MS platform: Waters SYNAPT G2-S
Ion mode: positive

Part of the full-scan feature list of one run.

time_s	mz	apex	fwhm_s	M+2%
841	197.906	6.3e2	43	-
841	246.895	5.7e2	59	-
841	153.914	3.7e2	36	-
841	337.861	3.3e2	28	-
841	308.858	3.3e2	32	-
841	402.810	3.0e2	28	-
841	244.915	2.4e2	28	-
841	234.937	2.1e2	24	-
841	229.156	2.1e2	44	-
841	129.015	1.8e2	47	-
844	211.927	4.7e2	39	-
844	251.902	3.8e2	36	-
844	142.932	2.9e2	44	-
844	412.762	2.7e2	20	-
844	129.981	2.2e2	36	-
844	156.994	2.1e2	28	-
849	193.930	4.4e2	28	-
852	385.838	4.3e2	47	-
852	235.873	2.4e2	39	-
852	233.915	1.7e2	47	-
856	207.932	1.6e2	44	-
860	445.803	2.3e2	55	-
860	210.926	1.7e2	44	-
864	270.909	5.9e2	67	-
864	221.163	2.0e2	47	-
869	269.920	2.5e2	32	-
869	256.879	1.4e2	31	-
869	163.076	1.4e2	31	-
869	140.973	1.1e2	16	-
872	115.968	7.1e2	19	-
877	166.959	3.7e2	47	-
877	310.936	2.0e2	23	-
